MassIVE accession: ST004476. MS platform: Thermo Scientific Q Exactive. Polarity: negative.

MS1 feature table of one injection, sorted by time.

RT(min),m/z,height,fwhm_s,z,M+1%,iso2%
7.14,730.668,2.6e5,13,-,-,-
7.14,231.953,2.3e5,24,-,-,-
7.14,392.984,2.1e5,19,-,-,-
7.14,534.325,1.8e5,8,-,-,-
7.14,603.665,1.7e5,22,-,-,-
7.14,733.995,1.5e5,2,-,-,-
7.14,497.992,1.3e5,12,-,-,-
7.14,459.994,3.6e5,24,-,-,-
7.14,834.677,2.7e5,19,3,84,-
7.14,430.316,2.2e5,10,-,-,-
7.14,821.004,1.7e5,15,-,-,-
7.14,172.098,1.5e5,6,-,-,-
7.15,445.987,8.7e5,21,-,-,-
7.15,785.003,7.2e5,21,-,-,-
7.15,980.013,4.5e5,19,1,27,-
7.15,568.995,4.1e5,21,-,-,-
7.15,141.973,1.8e5,23,-,-,-
7.15,944.676,1.8e5,12,-,-,-
7.15,931.759,1.4e5,8,-,-,-
7.15,903.260,1.3e5,8,-,-,-
7.15,490.988,1.2e5,15,-,-,-
7.16,838.005,9.8e5,43,1,45,-
7.16,516.991,7.4e5,24,-,-,-
7.16,838.671,6.8e5,22,-,-,-
7.16,514.994,5.3e5,24,-,-,-
7.16,519.986,4.7e5,28,1,24,-
7.16,802.005,4.4e5,22,-,-,-
7.16,946.008,3.2e5,16,-,-,-
7.16,554.656,3.1e5,16,-,-,-
7.16,643.660,2.2e5,18,-,-,-
7.16,918.009,1.7e5,4,1,87,-
7.16,768.666,1.7e5,10,-,-,-
7.16,498.657,1.5e5,19,-,-,-
7.16,483.985,1.3e5,3,-,-,-
7.16,570.325,1.3e5,3,-,-,-
7.16,426.323,6.1e5,18,-,-,-
7.16,783.006,6.0e5,21,-,-,-
7.16,492.486,5.8e5,32,-,-,-
7.16,360.977,3.1e5,23,-,-,-
7.16,386.480,3.0e5,22,-,-,-
7.16,872.008,2.2e5,18,-,-,-
7.16,942.014,1.9e5,8,-,-,-
7.16,499.989,1.7e5,20,-,-,-
7.16,946.507,1.6e5,14,-,-,-
7.16,917.010,1.5e5,6,-,-,-
7.16,462.286,1.3e5,5,-,-,-
7.17,391.653,2.5e5,17,-,-,-
7.17,501.653,3.7e5,21,-,-,-
7.17,72.923,1.9e5,13,-,-,-
7.17,694.334,1.7e5,14,-,-,-
7.17,158.082,1.6e5,6,-,-,-
7.18,445.322,7.4e5,22,-,-,-
7.18,641.664,4.0e5,15,-,-,-
7.18,767.335,3.0e5,15,-,-,-
7.18,945.509,2.3e5,21,-,-,-
7.18,930.760,1.8e5,11,-,-,-
7.18,275.481,7.3e5,25,-,-,-
7.18,500.987,6.1e5,24,-,-,-
7.18,428.985,5.6e5,23,-,-,-
7.18,840.003,5.0e5,23,-,-,-
7.18,944.011,4.6e5,11,-,-,-
7.18,800.673,4.1e5,15,-,-,-
7.18,408.655,3.3e5,22,-,-,-
7.18,787.000,3.1e5,22,-,-,-
7.18,978.015,2.8e5,11,-,-,-
7.18,571.991,2.7e5,25,-,-,-
7.18,486.495,2.2e5,21,-,-,-
7.18,729.336,2.1e5,8,-,-,-
7.18,534.991,1.9e5,2,-,-,-
7.18,805.333,1.6e5,11,-,-,-
7.18,566.998,1.5e5,19,-,-,-
7.18,512.997,1.3e5,7,-,-,-
7.18,494.484,1.3e5,27,-,-,-
7.18,552.326,1.2e5,6,-,-,-
7.19,444.656,6.8e5,27,-,-,-
7.19,544.491,4.3e5,22,-,-,-
7.19,359.978,3.8e5,24,-,-,-
7.19,640.332,3.5e5,19,-,-,-
7.19,731.999,3.0e5,19,-,-,-
7.19,479.325,3.0e5,20,-,-,-
7.19,545.489,3.0e5,21,-,-,-
7.19,498.263,2.6e5,5,-,-,-
7.19,890.010,2.0e5,11,2,71,-
7.19,983.340,1.9e5,16,-,-,-
7.19,932.258,1.7e5,8,-,-,-
7.19,783.337,1.3e5,6,-,-,-
7.19,434.491,7.0e5,24,-,-,-
7.19,500.279,4.3e5,8,1,31,33
7.19,980.678,4.0e5,22,-,-,-
7.19,978.680,3.5e5,21,-,-,-
7.19,768.001,2.7e5,4,-,-,-
7.19,786.001,2.1e5,20,-,-,-
7.19,330.979,1.9e5,21,-,-,-
7.20,695.332,7.9e5,23,-,-,-
7.20,695.998,7.8e5,21,-,-,-
7.20,551.993,7.1e5,16,-,-,-
7.20,693.335,6.4e5,21,-,-,-
7.20,380.489,5.7e5,21,-,-,-
7.20,480.657,5.5e5,20,-,-,-
7.20,623.996,5.0e5,25,-,-,-
7.20,458.995,4.8e5,31,-,-,-
7.20,274.483,4.7e5,22,-,-,-
7.20,481.988,4.5e5,22,-,-,-
7.20,464.301,4.4e5,10,1,27,-
7.20,542.494,4.4e5,28,-,-,-
7.20,692.670,4.1e5,19,1,28,-
7.20,550.662,4.0e5,18,-,-,-
7.20,482.654,3.5e5,17,-,-,-
7.20,307.974,3.5e5,30,-,-,-
7.20,589.326,2.4e5,19,-,-,-
7.20,519.320,2.2e5,20,-,-,-
7.20,943.344,2.0e5,5,-,-,-
7.20,608.325,1.9e5,4,-,-,-
7.20,698.661,1.9e5,8,-,-,-
7.20,254.970,1.8e5,25,-,-,-
7.20,801.673,1.3e5,2,-,-,-
7.20,694.667,8.7e5,21,-,-,-
7.20,513.995,6.3e5,27,-,-,-
7.20,836.674,6.1e5,22,-,-,-
7.20,783.671,5.6e5,21,-,-,-
7.20,300.984,5.2e5,23,-,-,-
7.20,553.325,4.4e5,21,-,-,-
7.20,642.330,4.3e5,13,-,-,-
7.20,659.331,4.3e5,17,-,-,-
7.20,433.492,3.5e5,16,-,-,-
7.20,496.327,3.5e5,13,-,-,-
7.20,660.663,3.0e5,13,-,-,-
7.20,514.661,2.7e5,19,-,-,-
7.20,731.000,2.2e5,7,-,-,-
7.20,586.663,2.2e5,18,-,-,-
7.20,764.007,2.0e5,9,-,-,-
7.20,143.970,1.9e5,22,-,-,-
7.20,540.497,1.7e5,25,-,-,-
7.20,621.000,1.7e5,12,-,-,-
7.20,463.488,1.5e5,23,-,-,-
7.20,691.337,1.3e5,6,-,-,-
7.21,497.659,9.7e5,20,-,-,-
7.21,277.478,4.8e5,26,-,-,-
7.21,606.994,2.8e5,18,-,-,-
7.21,982.674,2.6e5,9,-,-,-
7.21,944.509,2.5e5,4,-,-,-
7.21,622.665,2.3e5,2,3,150,-
7.21,483.320,2.2e5,16,-,-,-
7.21,478.660,1.9e5,15,-,-,-
7.21,661.994,1.8e5,14,-,-,-
7.21,749.000,1.6e5,14,-,-,-
7.21,787.666,1.4e5,17,-,-,-
7.21,515.327,4.8e5,19,-,-,-
7.21,442.659,1.4e5,9,-,-,-
7.21,390.321,1.3e5,9,-,-,-
7.22,639.001,2.2e5,9,-,-,-
7.22,838.338,1.8e5,15,-,-,-
7.22,355.484,1.6e5,13,-,-,-
7.22,495.662,1.6e5,12,-,-,-
7.22,818.341,1.5e5,22,-,-,-
7.22,821.669,1.4e5,18,-,-,-
7.22,656.669,1.3e5,17,-,-,-
7.22,379.490,1.3e5,11,-,-,-
7.22,447.319,4.1e5,13,-,-,-
7.22,658.666,3.5e5,14,-,-,-
7.22,804.002,3.4e5,18,-,-,-
7.22,840.668,2.6e5,20,-,-,-
7.22,927.009,2.1e5,6,-,-,-
7.22,819.006,1.8e5,15,-,-,-
7.22,424.991,1.7e5,16,-,-,-
7.22,393.650,1.3e5,21,-,-,-
7.22,662.658,1.3e5,3,-,-,-
7.22,593.500,1.2e5,12,-,-,-
7.23,385.482,6.8e5,24,-,-,-
7.23,981.343,4.0e5,7,-,-,-
7.23,765.338,3.1e5,19,-,-,-
7.23,781.675,2.6e5,7,-,-,-
7.23,357.481,2.0e5,19,-,-,-
7.23,555.322,1.8e5,16,-,-,-
7.23,141.030,1.7e5,21,-,-,-
7.23,839.503,1.7e5,2,-,-,-
7.23,919.507,1.6e5,18,-,-,-
7.23,892.506,1.6e5,8,-,-,-
7.23,905.258,1.5e5,6,-,-,-
7.23,836.341,1.4e5,12,-,-,-
7.23,731.500,1.3e5,8,-,-,-
7.23,496.993,6.7e5,21,-,-,-
7.23,979.346,3.6e5,19,1,26,-
7.23,659.997,3.6e5,16,-,-,-
7.23,819.673,2.2e5,16,-,-,-
7.23,329.981,2.0e5,21,-,-,-
7.23,917.011,1.6e5,9,-,-,-
7.23,705.498,1.4e5,2,-,-,-
7.23,693.668,1.3e5,2,-,-,-
7.24,252.973,8.7e5,27,-,-,-
7.24,487.494,5.9e5,24,-,-,-
7.24,467.982,1.7e5,11,-,-,-
7.24,929.007,1.2e5,6,-,-,-
7.24,730.002,3.7e5,7,-,-,-
7.24,178.949,3.1e5,26,-,-,-
7.24,781.008,2.3e5,14,-,-,-
7.24,72.923,2.0e5,11,-,-,-
7.24,182.005,1.7e5,5,-,-,-
7.24,876.002,1.7e5,14,-,-,-
7.24,142.918,1.6e5,23,-,-,-
7.24,532.993,1.5e5,3,-,-,-
7.24,489.990,1.4e5,15,-,-,-
7.24,696.331,1.4e5,8,-,-,-
7.25,837.340,6.9e5,22,-,-,-
7.25,413.980,4.1e5,24,-,-,-
7.25,676.999,3.7e5,9,-,-,-
7.25,675.002,2.2e5,21,-,-,-
7.25,679.662,1.3e5,2,-,-,-
7.25,302.981,9.4e5,25,-,-,-
7.25,326.487,4.6e5,26,-,-,-
7.25,782.340,4.3e5,7,1,25,-
7.25,835.343,4.2e5,18,-,-,-
7.25,764.672,2.9e5,10,-,-,-
7.25,799.342,2.7e5,11,-,-,-
7.25,468.980,2.4e5,25,-,-,-
7.25,599.491,2.1e5,27,-,-,-
7.25,837.673,1.9e5,15,-,-,-
7.25,533.660,1.8e5,2,-,-,-
7.25,728.006,1.8e5,11,-,-,-
7.25,757.503,1.6e5,23,-,-,-
7.25,198.970,1.4e5,23,-,-,-
7.25,801.673,1.3e5,3,-,-,-
7.25,903.759,1.3e5,4,-,-,-
7.25,382.984,1.3e5,5,-,-,-
7.26,605.662,3.2e5,21,-,-,-
7.26,800.007,3.0e5,18,-,-,-
7.26,587.994,3.0e5,4,-,-,-
7.26,392.318,2.2e5,20,-,-,-
7.26,511.998,1.3e5,27,-,-,-
7.26,500.322,9.0e5,21,-,-,-
7.26,332.478,8.8e5,29,-,-,-
7.26,146.028,4.7e5,7,-,-,-
7.26,425.657,4.1e5,16,-,-,-
7.26,588.660,3.2e5,12,-,-,-
7.26,333.477,2.9e5,23,-,-,-
7.26,448.650,1.4e5,4,-,-,-
7.27,446.653,4.8e5,23,-,-,-
7.27,587.329,2.9e5,15,-,-,-
7.27,834.011,2.7e5,10,-,-,-
7.27,390.987,2.4e5,11,-,-,-
7.27,196.973,2.3e5,26,-,-,-
7.27,931.758,1.5e5,7,2,110,-
7.27,497.991,1.2e5,6,-,-,-
7.27,110.917,8.5e5,25,-,-,-
7.27,499.323,2.1e5,8,-,-,-
7.27,500.655,1.4e5,5,-,-,-
7.28,278.477,2.4e5,21,-,-,-
7.28,661.329,2.3e5,4,-,-,-
7.28,356.483,2.0e5,25,-,-,-
7.28,170.024,1.8e5,24,-,-,-
7.28,942.513,1.6e5,11,-,-,-
7.28,702.502,1.4e5,14,-,-,-
7.28,763.338,1.3e5,4,-,-,-
7.28,438.485,6.8e5,24,-,-,-
7.28,462.323,4.3e5,6,-,-,-
7.28,304.978,4.2e5,25,-,-,-
7.28,176.952,2.5e5,34,-,-,-
7.28,607.660,2.4e5,2,-,-,-
7.28,678.331,2.2e5,20,-,-,-
7.28,549.996,2.0e5,8,-,-,-
7.28,247.980,1.9e5,24,-,-,-
7.28,817.675,1.8e5,20,-,-,-
7.28,918.009,1.6e5,8,-,-,-
7.28,931.259,1.5e5,17,-,-,-
7.28,933.257,1.5e5,3,-,-,-
7.29,427.654,8.9e5,22,1,10,-
7.29,426.988,8.4e5,26,-,-,-
7.29,352.989,7.3e5,28,-,-,-
7.29,481.323,5.2e5,21,-,-,-
7.29,839.337,5.0e5,20,-,-,-
7.29,541.495,3.6e5,23,-,-,-
7.29,642.995,3.5e5,16,-,-,-
7.29,786.334,3.5e5,12,-,-,-
7.29,982.009,2.9e5,5,-,-,-
7.29,657.334,2.6e5,8,-,-,-
7.29,820.338,2.2e5,21,-,-,-
7.29,703.500,1.7e5,21,-,-,-
7.29,769.332,1.3e5,17,-,-,-
7.29,535.656,1.3e5,21,-,-,-
7.30,466.983,8.4e5,27,-,-,-
7.30,516.658,6.0e5,21,-,-,-
7.30,802.671,5.3e5,15,-,-,-
7.30,801.339,5.1e5,20,-,-,-
7.30,873.340,2.9e5,17,-,-,-
7.30,461.658,2.7e5,5,-,-,-
7.30,804.667,2.6e5,3,-,-,-
7.30,411.317,2.5e5,13,-,-,-
7.30,692.004,2.3e5,5,-,-,-
7.30,875.338,1.7e5,16,-,-,-
7.30,904.259,1.6e5,8,2,103,-
7.30,984.006,1.6e5,6,-,-,-
7.30,784.669,1.5e5,14,-,-,-
7.30,462.489,1.3e5,17,-,-,-
7.30,694.001,7.8e5,22,-,-,-
7.30,551.328,5.4e5,19,-,-,-
7.30,464.320,3.9e5,14,-,-,-
7.30,658.000,3.4e5,12,-,-,-
7.30,697.995,3.1e5,4,-,-,-
7.30,624.995,2.8e5,22,-,-,-
7.30,604.997,2.7e5,13,-,-,-
7.30,874.671,1.9e5,17,-,-,-
7.30,945.341,1.8e5,6,-,-,-
7.30,841.333,1.7e5,6,-,-,-
7.30,585.998,1.6e5,23,-,-,-
7.30,608.325,1.4e5,5,-,-,-
7.30,870.677,1.4e5,4,-,-,-
7.30,464.486,1.3e5,24,-,-,-
7.31,276.479,7.2e5,27,-,-,-
7.31,439.483,4.0e5,24,-,-,-
7.31,328.982,2.3e5,11,-,-,-
7.31,533.659,1.8e5,3,-,-,-
7.31,729.004,1.6e5,23,-,-,-
7.31,656.669,1.4e5,5,-,-,-
7.31,216.981,3.0e5,8,-,-,-
7.31,70.927,2.3e5,5,-,-,-
7.31,201.967,1.8e5,24,-,-,-
7.31,129.032,1.5e5,25,-,-,-
7.32,146.967,7.3e5,39,-,-,-
7.32,409.320,4.5e5,19,-,-,-
7.32,677.664,2.4e5,7,-,-,-
7.32,249.978,2.0e5,25,-,-,-
7.32,697.329,4.3e5,21,-,-,-
7.32,479.991,4.3e5,20,-,-,-
7.32,518.988,4.1e5,28,-,-,-
7.32,553.991,3.8e5,13,-,-,-
7.32,803.336,3.6e5,18,-,-,-
7.32,493.485,3.1e5,24,-,-,-
7.32,604.331,3.0e5,8,-,-,-
7.32,918.508,2.0e5,3,-,-,-
7.32,625.327,1.8e5,20,-,-,-
7.32,979.677,1.4e5,3,-,-,-
7.33,520.984,1.5e5,2,-,-,-
7.33,273.484,1.5e5,24,-,-,-
7.33,465.985,7.1e5,23,-,-,-
7.33,597.494,4.2e5,25,-,-,-
7.33,317.162,3.9e5,7,-,-,-
7.33,572.990,2.1e5,11,-,-,-
7.33,948.005,1.8e5,8,-,-,-
7.33,943.344,1.6e5,3,-,-,-
7.33,534.990,1.5e5,8,-,-,-
7.33,891.507,1.4e5,2,-,-,-
7.33,839.503,1.3e5,5,-,-,-
7.33,732.998,1.3e5,7,-,-,-
7.34,977.349,2.0e5,8,-,-,-
7.34,696.996,1.4e5,3,-,-,-
7.34,72.923,1.4e5,4,-,-,-
7.35,166.018,1.6e5,8,-,-,-
7.36,758.501,1.2e5,12,-,-,-
7.38,124.991,7.5e5,7,-,-,-
7.38,102.028,1.5e5,8,-,-,-
7.41,128.999,1.4e5,37,-,-,-
7.41,200.931,1.8e5,8,-,-,-
7.41,99.009,1.8e5,14,-,-,-
7.41,198.934,1.3e5,28,-,-,-
7.42,112.999,1.3e5,121,-,-,-
7.43,198.954,1.8e5,9,-,-,-
7.43,330.919,1.3e5,8,-,-,-
7.44,208.934,4.3e5,3,-,-,-
7.44,108.902,1.8e5,17,-,-,-
7.44,210.931,1.6e5,4,-,-,-
7.44,80.965,1.5e5,12,-,-,-
7.44,220.971,1.9e5,6,-,-,-
7.45,96.922,3.9e5,34,-,-,-
7.45,140.986,3.2e5,7,-,-,-
7.45,162.842,2.6e5,5,-,-,-
7.45,164.839,2.4e5,4,-,-,-
7.45,240.099,1.7e5,12,-,-,-
7.45,142.998,9.5e5,4,-,-,-
7.45,168.066,9.1e5,10,-,-,-
7.45,159.905,5.4e5,4,1,11,9
7.45,256.039,3.3e5,5,1,14,-
7.45,327.993,1.3e5,4,-,-,-
7.46,98.025,4.5e5,38,-,-,-
7.46,176.981,3.1e5,19,-,-,-
7.46,118.969,2.9e5,17,-,-,-
7.46,272.034,1.8e5,5,-,-,-
7.46,204.043,1.5e5,6,-,-,-
7.46,152.936,1.4e5,31,-,-,-
7.46,110.926,1.4e5,12,-,-,-
7.46,110.976,1.2e5,9,-,-,-
7.46,116.972,8.3e5,18,-,-,-
7.46,191.019,2.4e5,9,-,-,-
7.46,150.056,2.0e5,8,-,-,-
7.46,200.033,1.3e5,6,-,-,-
7.47,111.020,3.9e5,9,-,-,-
7.47,110.025,1.8e5,8,-,-,-
7.47,96.962,1.8e5,4,-,-,-
7.47,152.035,1.5e5,26,-,-,-
7.47,138.020,3.2e5,79,-,-,-
7.47,186.924,3.0e5,5,-,-,-
7.47,189.034,1.9e5,7,-,-,-
7.47,340.080,1.6e5,5,-,-,-
7.47,178.978,1.5e5,21,-,-,-
7.47,261.055,1.4e5,5,-,-,-
7.48,303.083,6.8e5,8,1,16,-
7.48,273.066,5.7e5,4,1,11,-
7.48,257.819,2.0e5,2,-,-,-
7.48,255.822,1.8e5,3,-,-,-
7.48,166.051,1.5e5,17,-,-,-
7.49,327.114,7.2e5,11,-,-,-
